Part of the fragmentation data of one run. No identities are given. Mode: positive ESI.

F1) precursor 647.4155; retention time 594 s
<mz_array>75.928 117.095 130.156 154.087 157.122 184.878 186.126 235.134 242.821 244.127 253.140 256.089 256.203 272.977 281.138 295.266 299.152 301.181 325.162 332.197 334.127 339.183 369.211 382.219 403.268 425.276 441.210 579.397 587.404 606.395 607.331 634.324 644.523 645.461 645.521 647.412</mz_array>
<intensity_array>114 127 108 102 127 116 133 243 133 136 106 118 125 125 252 118 104 114 106 108 112 118 119 108 136 106 108 104 201 112 116 131 104 140 131 999</intensity_array>

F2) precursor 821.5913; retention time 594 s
<mz_array>175.139 177.117 204.988 232.904 233.171 242.286 253.155 264.191 269.197 295.126 341.276 407.216 413.263 414.283 425.177 438.179 473.234 496.334 515.010 527.299 566.029 566.299 569.425 570.469 571.391 579.531 652.410 653.665 657.024 717.504 731.432 795.547 818.515 819.527 819.595 821.590</mz_array>
<intensity_array>196 201 113 121 162 121 155 170 136 147 116 155 342 126 129 111 131 118 121 116 116 144 124 147 121 247 121 118 134 162 113 113 160 193 131 999</intensity_array>

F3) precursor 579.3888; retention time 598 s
<mz_array>121.061 175.031 177.168 184.891 195.178 208.886 211.145 221.778 234.149 270.997 273.026 277.320 281.193 288.143 315.153 321.124 330.825 339.036 343.988 349.259 411.758 437.281 439.295 465.242 465.274 467.262 468.265 469.268 512.276 521.314 523.311 537.306 576.582 576.872 577.369 579.385</mz_array>
<intensity_array>133 142 121 116 128 140 114 149 114 116 154 121 126 144 130 135 128 119 135 126 144 114 121 130 116 182 121 130 116 137 123 123 144 151 221 999</intensity_array>

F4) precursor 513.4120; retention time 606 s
<mz_array>86.099 109.101 177.102 221.995 236.161 239.146 245.182 256.270 265.258 275.199 283.257 284.832 295.758 298.273 309.235 325.162 338.330 342.758 343.222 348.353 364.266 372.930 401.224 423.184 457.283 458.297 463.259 469.319 471.709 478.355 485.784 494.467 510.313 511.398 511.479 513.412</mz_array>
<intensity_array>37 42 44 53 46 57 62 103 43 43 88 41 46 41 42 52 45 42 46 39 41 45 125 50 40 42 42 48 48 44 44 47 41 42 44 999</intensity_array>

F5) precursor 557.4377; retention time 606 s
<mz_array>132.105 135.101 137.126 175.144 227.145 231.105 242.243 243.098 249.129 255.231 269.951 283.264 284.272 285.826 345.151 375.452 389.212 400.183 413.478 415.417 437.347 449.546 450.334 457.292 460.038 460.490 495.396 498.374 513.345 515.309 554.656 554.846 555.072 555.378 555.444 557.437</mz_array>
<intensity_array>45 44 37 44 47 41 40 42 44 50 43 39 45 38 41 54 38 47 40 54 44 50 41 48 44 46 46 39 40 41 50 46 49 40 61 999</intensity_array>

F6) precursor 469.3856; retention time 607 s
<mz_array>113.061 116.052 119.085 121.061 123.121 132.102 133.095 164.009 165.180 208.060 212.241 243.035 255.167 255.221 261.265 302.819 328.357 355.341 395.710 404.465 406.976 420.697 428.290 431.427 433.303 460.072 466.340 467.317 467.371 467.530 469.384</mz_array>
<intensity_array>46 45 37 31 53 42 48 51 37 33 45 48 62 48 46 33 48 32 35 39 46 32 40 44 29 32 30 29 30 32 999</intensity_array>

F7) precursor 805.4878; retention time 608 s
<mz_array>97.118 107.053 115.078 117.093 149.060 175.127 177.120 193.129 218.167 225.178 233.174 287.158 292.183 297.093 305.947 371.100 372.242 409.764 415.175 416.181 463.186 471.237 472.238 527.304 528.302 563.219 564.228 584.355 603.393 616.462 619.288 631.409 675.344 731.408 732.422 732.441</mz_array>
<intensity_array>128 104 234 117 266 128 136 107 102 109 141 107 117 115 136 102 134 100 626 354 115 999 486 986 177 473 117 115 115 119 432 134 136 104 100 136</intensity_array>

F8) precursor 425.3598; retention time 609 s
<mz_array>71.031 95.025 97.103 116.054 116.074 123.117 125.065 138.096 145.097 155.064 183.195 184.984 214.157 235.206 237.121 264.236 268.271 287.809 288.150 290.968 313.088 324.325 342.868 369.142 384.278 398.300 421.386 423.384 425.359</mz_array>
<intensity_array>59 36 58 46 34 49 55 51 52 29 57 31 27 28 58 40 49 49 30 52 50 41 64 44 34 32 51 40 999</intensity_array>

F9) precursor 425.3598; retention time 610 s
<mz_array>68.910 107.964 121.065 142.126 144.071 160.137 239.149 274.111 283.030 293.053 293.210 311.300 315.237 324.313 353.144 356.297 358.145 358.220 362.322 379.310 381.302 406.306 412.351 414.817 419.714 422.296 423.351 425.360</mz_array>
<intensity_array>30 22 34 44 27 33 21 19 41 36 41 29 20 28 26 24 31 24 31 25 31 29 27 20 28 22 20 999</intensity_array>

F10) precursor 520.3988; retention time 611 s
<mz_array>118.089 121.100 123.042 149.021 149.095 184.060 185.081 188.152 190.121 191.105 205.162 209.109 213.119 214.122 227.154 231.286 232.133 233.116 237.106 250.145 251.146 253.151 260.122 269.174 278.136 293.281 296.147 298.156 353.041 361.701 408.275 408.372 453.402 457.419 517.298 520.397</mz_array>
<intensity_array>175 290 129 172 288 134 127 132 625 493 151 141 175 163 177 185 170 141 144 999 364 172 139 177 484 153 446 144 144 139 381 129 144 134 151 422</intensity_array>

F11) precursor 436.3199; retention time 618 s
<mz_array>115.076 146.908 177.067 184.895 196.001 197.831 211.995 213.022 217.076 229.004 229.166 239.143 267.107 269.194 279.992 283.278 308.386 309.263 310.806 326.203 333.227 338.210 341.317 362.243 372.166 380.272 381.272 382.259 404.481 413.103 414.190 415.227 420.298 431.704 434.376 436.322</mz_array>
<intensity_array>60 61 55 51 65 82 41 70 77 57 59 39 43 61 44 39 48 67 52 60 56 48 43 55 73 43 48 62 53 43 45 53 57 66 68 999</intensity_array>

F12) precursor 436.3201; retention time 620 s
<mz_array>79.055 133.103 166.980 167.093 171.079 172.117 184.894 184.975 202.902 215.999 229.015 235.035 240.239 252.197 254.859 256.121 265.213 278.165 300.078 322.190 325.133 327.046 329.276 336.296 366.393 374.235 380.263 380.294 381.267 391.297 394.397 404.073 414.101 420.362 434.334 436.322</mz_array>
<intensity_array>71 78 81 63 73 92 65 79 55 66 62 94 87 71 60 66 62 105 57 62 71 83 84 66 66 87 66 83 83 78 74 76 58 73 70 999</intensity_array>

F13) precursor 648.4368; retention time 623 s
<mz_array>85.104 101.064 128.035 130.159 132.097 133.073 203.106 219.181 227.214 245.141 251.048 264.272 277.989 307.114 309.108 311.258 363.034 363.167 364.177 373.221 376.122 415.364 419.234 420.239 420.399 421.246 435.308 475.297 475.361 476.293 483.350 549.480 587.548 645.368 645.493 646.385</mz_array>
<intensity_array>105 98 106 475 87 98 125 98 103 89 127 117 89 228 91 110 120 999 351 101 99 154 846 175 111 132 103 425 113 153 91 93 89 144 111 120</intensity_array>

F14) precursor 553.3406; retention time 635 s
<mz_array>98.984 132.102 133.091 134.916 155.041 167.140 171.064 176.063 184.983 196.107 197.079 203.037 216.914 219.101 239.238 270.238 271.275 282.291 286.168 302.216 318.234 329.171 336.847 352.102 385.174 442.212 471.073 474.332 497.276 499.656 550.622 550.719 551.343 551.405 551.522 551.632</mz_array>
<intensity_array>99 102 85 87 89 147 89 91 100 124 151 93 89 89 97 116 89 114 89 151 116 87 95 124 145 89 112 116 468 89 999 153 201 120 87 522</intensity_array>

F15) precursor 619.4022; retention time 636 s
<mz_array>73.014 134.014 153.173 158.959 178.910 184.886 200.130 213.015 276.823 280.863 283.103 288.737 302.794 304.085 305.126 319.203 324.287 396.176 403.486 407.412 428.269 433.083 452.944 461.044 462.308 495.209 507.306 508.305 519.118 559.517 560.404 573.342 575.288 616.505 617.405 617.454</mz_array>
<intensity_array>553 456 572 495 592 805 660 524 737 495 718 466 466 592 524 466 466 650 602 640 572 514 485 505 495 582 485 524 495 611 514 543 475 524 999 679</intensity_array>

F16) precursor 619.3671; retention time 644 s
<mz_array>147.113 148.930 168.175 170.963 176.062 179.102 197.072 202.037 211.093 226.978 240.097 242.850 252.874 252.962 287.007 291.226 300.830 315.224 357.153 361.298 371.162 372.243 373.152 405.230 413.208 419.288 426.310 453.047 547.321 560.533 573.364 612.669 616.542 617.439 617.614 619.367</mz_array>
<intensity_array>150 109 143 113 143 118 130 132 125 113 113 97 127 136 132 109 106 95 97 104 134 118 99 109 97 176 109 127 111 113 99 113 213 127 97 999</intensity_array>

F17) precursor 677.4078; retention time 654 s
<mz_array>98.980 131.079 167.079 176.064 177.089 177.110 198.961 216.921 249.214 283.222 286.981 355.162 406.264 417.423 449.223 467.175 483.353 495.274 511.122 525.377 538.314 549.323 551.324 566.325 568.325 571.431 605.248 605.379 607.231 611.451 631.426 633.396 641.477 661.345 661.444 677.414</mz_array>
<intensity_array>128 137 113 130 119 128 106 104 102 152 139 106 106 106 113 130 143 104 113 115 106 217 160 117 247 111 115 288 111 115 158 104 113 117 390 999</intensity_array>

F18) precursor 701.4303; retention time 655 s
<mz_array>54.922 117.096 156.839 157.131 158.963 175.031 203.132 225.071 226.978 233.171 255.157 258.161 284.849 319.211 333.216 356.076 362.936 392.281 394.260 403.231 423.978 439.146 467.221 475.338 589.306 601.506 632.439 633.284 640.901 644.231 646.379 652.604 698.433 698.945 699.613 701.430</mz_array>
<intensity_array>40 35 42 42 53 36 43 33 40 43 41 43 39 36 40 34 33 33 51 46 35 34 39 33 61 33 49 55 47 46 40 35 39 40 34 999</intensity_array>

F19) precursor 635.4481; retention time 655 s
<mz_array>80.052 87.044 117.096 135.119 157.125 164.919 176.069 244.883 265.064 272.160 279.217 291.234 305.096 311.304 395.168 398.975 399.329 402.401 405.154 410.026 416.975 421.901 521.299 527.323 528.995 549.341 549.723 553.377 564.380 578.422 591.383 596.383 597.602 633.359 633.430 635.446</mz_array>
<intensity_array>125 125 182 136 123 97 123 156 102 147 132 136 123 119 102 106 112 104 138 91 115 95 136 125 97 121 115 177 104 93 104 95 123 104 342 999</intensity_array>

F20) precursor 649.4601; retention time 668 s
<mz_array>132.104 158.956 176.062 188.032 190.136 205.155 206.133 211.058 212.060 213.081 235.949 274.179 276.155 286.145 287.137 294.135 305.158 313.104 322.167 322.320 340.320 341.058 344.846 347.209 360.204 387.286 482.016 511.319 512.394 535.316 537.321 537.347 610.963 646.503 647.435 649.463</mz_array>
<intensity_array>99 118 124 107 120 109 149 210 105 90 115 120 99 107 113 88 117 122 109 115 97 109 117 88 124 101 128 128 92 145 220 180 99 105 529 999</intensity_array>

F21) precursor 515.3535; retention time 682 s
<mz_array>88.048 90.978 107.970 129.072 173.100 174.957 175.037 176.064 177.064 180.104 184.989 200.150 215.062 227.121 233.007 238.145 242.849 244.050 255.227 258.154 283.257 299.961 304.159 329.261 345.184 347.151 359.022 383.296 427.340 469.337 471.283 493.411 513.324 513.418 513.523 515.354</mz_array>
<intensity_array>150 250 155 138 150 181 164 305 164 121 176 158 130 158 127 135 155 167 144 127 138 121 164 130 127 124 176 144 141 167 153 184 173 164 150 999</intensity_array>

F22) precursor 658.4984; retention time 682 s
<mz_array>133.087 163.078 174.046 175.036 179.104 197.077 209.945 213.003 213.090 219.075 226.968 227.034 242.249 267.104 286.939 289.071 298.280 353.241 371.150 430.811 432.242 531.374 544.371 546.373 547.376 549.341 597.310 598.612 602.519 614.455 638.612 644.453 655.419 656.482 656.580 658.498</mz_array>
<intensity_array>106 116 123 78 100 104 95 95 91 121 106 85 106 91 108 114 121 83 99 83 91 80 119 186 87 83 85 89 80 80 95 97 83 258 85 999</intensity_array>

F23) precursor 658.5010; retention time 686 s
<mz_array>80.951 89.059 107.063 131.038 137.133 173.988 175.950 176.068 184.892 190.969 198.170 226.074 252.125 254.980 266.818 285.823 322.124 332.995 335.120 337.234 347.789 352.823 385.729 393.183 432.245 434.248 444.368 489.316 546.380 547.375 549.340 580.139 592.994 654.922 656.480 658.501</mz_array>
<intensity_array>78 74 70 93 87 70 73 70 67 66 69 62 81 71 83 65 65 83 99 66 70 79 69 67 70 79 73 134 219 117 81 73 66 71 199 999</intensity_array>

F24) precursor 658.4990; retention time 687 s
<mz_array>107.966 134.014 158.959 169.104 176.050 182.899 196.101 200.944 207.070 226.947 321.141 340.094 340.953 370.805 420.802 434.256 439.219 454.159 457.244 463.262 468.983 489.281 489.426 525.232 544.356 546.371 547.383 547.487 549.381 589.015 602.445 613.169 621.352 655.541 656.497 658.499</mz_array>
<intensity_array>80 45 42 42 40 44 50 49 86 54 45 44 48 49 44 157 45 38 49 38 45 41 48 40 46 115 55 48 53 39 45 46 46 40 76 999</intensity_array>

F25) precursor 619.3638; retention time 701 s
<mz_array>139.146 235.126 240.081 243.051 243.072 262.739 324.130 375.190 399.236 414.659 415.295 429.274 482.022 489.369 503.208 573.355 575.365 583.836 584.831 600.218 617.272 617.306 617.380 617.440 617.489 619.362</mz_array>
<intensity_array>123 105 79 95 61 117 47 105 71 61 69 79 71 105 89 59 75 47 51 77 99 107 65 61 71 999</intensity_array>

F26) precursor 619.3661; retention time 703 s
<mz_array>168.071 173.111 175.130 214.136 233.173 312.971 355.370 371.230 375.355 396.389 397.228 432.893 445.276 449.245 450.936 453.232 456.369 458.516 469.478 487.027 543.387 554.363 558.556 562.528 567.305 573.363 573.549 574.362 575.369 583.893 603.409 616.411 616.589 617.396 617.463 619.361</mz_array>
<intensity_array>85 85 81 140 99 127 118 127 68 70 79 81 81 118 88 79 85 94 112 79 66 105 125 83 70 116 107 75 70 70 123 99 92 105 66 999</intensity_array>

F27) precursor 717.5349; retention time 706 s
<mz_array>103.076 123.082 130.161 131.160 134.071 183.816 191.044 193.152 233.178 273.942 291.223 296.163 296.848 325.078 371.232 415.261 418.253 446.384 474.313 475.318 477.333 530.376 531.386 532.382 579.429 584.373 586.258 586.443 586.556 587.437 588.440 638.480 661.452 714.571 715.480 715.601</mz_array>
<intensity_array>135 122 826 90 114 118 135 114 96 90 149 114 114 151 120 118 205 114 300 96 138 579 372 264 125 103 101 999 87 699 164 92 122 127 122 114</intensity_array>

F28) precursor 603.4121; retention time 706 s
<mz_array>135.002 162.073 179.172 289.841 304.101 314.294 329.245 339.188 389.833 455.235 467.128 473.318 474.323 475.332 475.375 479.232 513.133 530.374 530.380 531.409 536.167 556.420 561.416 570.638 585.469 586.448 600.533 601.401 601.451 601.526</mz_array>
<intensity_array>450 377 532 401 409 434 336 524 491 303 254 262 680 311 360 246 287 622 246 344 246 336 237 188 344 999 352 311 631 614</intensity_array>

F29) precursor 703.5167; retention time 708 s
<mz_array>116.072 132.105 226.886 226.946 233.172 244.147 300.062 306.881 327.325 329.202 359.197 362.191 409.190 412.216 430.100 447.312 449.287 474.317 475.320 530.374 530.472 531.389 532.418 586.437 586.544 587.442 588.446 589.444 634.382 661.452 671.475 700.480 701.424 701.485 701.548 703.527</mz_array>
<intensity_array>142 134 111 138 127 156 105 165 116 134 120 105 107 113 102 116 116 187 156 999 129 238 129 305 127 262 238 156 105 140 122 118 254 174 185 274</intensity_array>

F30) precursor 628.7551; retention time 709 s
<mz_array>158.966 186.121 217.930 226.950 244.156 261.163 263.194 331.723 344.945 380.260 401.995 413.864 429.282 439.801 457.247 462.931 474.315 475.309 502.689 503.295 528.360 530.379 531.386 558.945 559.001 560.666 586.439 586.523 587.443 587.491 590.172 620.414 625.594 625.953 626.319 626.888</mz_array>
<intensity_array>38 69 41 123 43 44 43 41 51 59 43 37 57 45 43 38 143 43 41 41 46 256 92 41 45 42 999 53 155 112 41 41 46 48 44 45</intensity_array>

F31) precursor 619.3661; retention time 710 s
<mz_array>158.960 175.150 176.063 193.043 220.948 239.143 243.941 244.050 262.189 280.018 301.955 311.291 312.042 341.193 355.098 380.244 393.262 433.337 434.244 449.719 474.325 474.403 475.343 485.342 487.771 492.401 530.363 531.549 539.171 549.407 570.114 574.376 576.994 586.434 617.403 619.365</mz_array>
<intensity_array>116 113 239 134 107 81 85 122 85 134 99 101 91 89 85 124 85 113 93 111 95 81 107 93 83 83 85 101 81 93 93 99 89 97 148 999</intensity_array>

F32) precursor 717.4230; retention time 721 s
<mz_array>115.078 176.075 193.164 226.950 235.041 242.917 244.161 265.197 273.141 287.971 298.221 312.049 342.883 346.271 352.898 393.971 400.732 423.764 423.883 429.781 431.026 438.287 441.213 441.281 461.391 497.127 497.274 498.277 499.279 513.968 615.994 660.565 679.449 713.580 715.461 717.425</mz_array>
<intensity_array>163 117 100 111 102 92 113 123 90 88 100 100 105 92 88 96 94 113 107 115 109 117 180 121 115 98 999 403 119 130 90 100 94 90 92 510</intensity_array>

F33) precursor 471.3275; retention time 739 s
<mz_array>90.981 95.087 121.105 131.163 134.017 135.004 174.015 175.034 176.061 186.890 199.151 209.079 215.130 217.082 243.954 252.880 256.230 270.962 287.152 288.198 308.945 331.188 331.213 333.064 363.330 373.172 379.307 387.951 427.140 427.290 429.296 443.527 453.170 469.298 469.389 471.329</mz_array>
<intensity_array>89 125 149 102 85 140 100 102 111 118 167 100 100 134 87 136 71 96 109 111 98 78 142 113 113 111 85 85 100 98 87 87 69 154 180 999</intensity_array>

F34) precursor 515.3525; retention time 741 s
<mz_array>128.066 134.019 138.933 157.129 158.965 175.046 176.065 178.065 194.024 200.949 201.166 218.918 220.950 226.959 283.257 283.297 283.327 290.987 303.164 306.252 313.158 316.657 340.142 351.174 369.871 385.197 388.203 405.020 406.177 447.292 451.325 470.322 471.138 513.325 513.405 515.352</mz_array>
<intensity_array>156 119 154 119 112 105 328 107 98 95 121 105 107 163 137 149 102 100 102 128 100 123 105 137 140 121 142 102 130 100 100 119 140 130 105 999</intensity_array>

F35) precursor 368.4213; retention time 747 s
<mz_array>89.048 101.053 123.045 138.122 162.040 166.189 175.029 176.059 184.893 188.072 194.195 223.039 272.122 293.820 297.121 301.209 306.042 307.148 323.319 324.323 324.375 325.328 349.330 351.291 351.332 353.317 368.419</mz_array>
<intensity_array>100 71 60 70 42 43 76 66 56 76 64 79 54 48 77 61 66 44 64 145 80 66 76 38 73 36 999</intensity_array>

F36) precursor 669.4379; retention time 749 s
<mz_array>135.002 158.962 162.052 162.997 175.031 176.068 197.080 200.953 204.056 207.954 226.218 226.952 226.981 227.946 257.147 312.301 347.975 362.940 365.960 367.880 409.068 422.882 439.796 457.263 469.299 492.538 511.565 529.567 574.990 584.025 593.411 603.556 603.829 609.239 667.112 669.444</mz_array>
<intensity_array>76 98 104 79 92 220 82 99 143 98 87 230 99 91 74 214 84 86 99 82 76 77 82 77 91 76 77 74 94 126 76 81 84 92 76 999</intensity_array>

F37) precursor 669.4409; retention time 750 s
<mz_array>120.003 182.895 205.197 206.889 215.974 216.930 226.954 230.982 239.061 240.156 296.183 304.989 341.197 369.186 371.102 394.798 399.059 413.326 434.000 434.224 449.286 451.873 496.331 500.992 503.483 511.009 588.599 591.385 603.064 622.863 631.421 648.448 649.441 666.389 667.469 669.445</mz_array>
<intensity_array>74 68 56 70 75 86 237 74 68 56 64 74 59 72 75 63 57 86 72 71 72 68 90 60 89 71 60 68 60 91 60 76 65 59 83 999</intensity_array>

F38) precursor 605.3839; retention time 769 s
<mz_array>111.047 165.088 172.035 176.072 227.751 285.014 309.315 326.318 379.252 389.930 401.333 417.161 467.336 473.343 488.680 517.233 517.319 536.626 537.392 538.398 538.451 539.381 541.935 542.481 543.375 557.459 558.502 563.139 563.394 563.432 588.520 602.443 602.594 603.410 603.483 605.383</mz_array>
<intensity_array>176 108 152 171 97 154 106 130 106 114 157 176 171 108 116 119 76 97 999 458 135 119 87 76 165 84 81 122 111 173 122 138 114 406 360 217</intensity_array>

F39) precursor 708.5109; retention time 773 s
<mz_array>216.921 243.159 245.113 286.139 287.173 301.202 312.941 320.864 322.161 323.183 324.163 350.167 351.406 421.811 461.259 463.278 463.309 474.069 495.272 496.278 537.326 551.328 552.331 604.596 607.392 608.398 608.510 610.409 648.102 662.442 663.453 664.460 705.320 705.991 706.149 706.429</mz_array>
<intensity_array>62 91 71 82 74 88 63 66 78 62 65 66 72 70 70 71 88 61 211 138 69 476 252 61 999 207 78 69 63 72 638 297 63 72 92 146</intensity_array>

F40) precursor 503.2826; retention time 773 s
<mz_array>106.963 121.024 158.962 162.051 175.036 176.069 184.889 198.094 200.063 227.952 248.238 252.873 255.975 298.950 357.187 359.362 371.162 381.423 399.238 401.277 416.220 417.210 421.925 437.235 457.285 458.288 500.399 501.240 501.289 501.343 501.395 501.467 503.280</mz_array>
<intensity_array>122 82 48 78 86 110 124 70 74 100 46 172 74 80 56 48 76 126 74 94 90 88 102 72 314 60 102 92 72 48 64 70 999</intensity_array>

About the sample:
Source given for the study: Homo sapiens
Instrument: maXis
Preparation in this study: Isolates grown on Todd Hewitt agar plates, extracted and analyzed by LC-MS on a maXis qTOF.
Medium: Todd Hewitt agar
Material: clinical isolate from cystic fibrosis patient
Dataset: CF Strains Todd Hewitt Agar
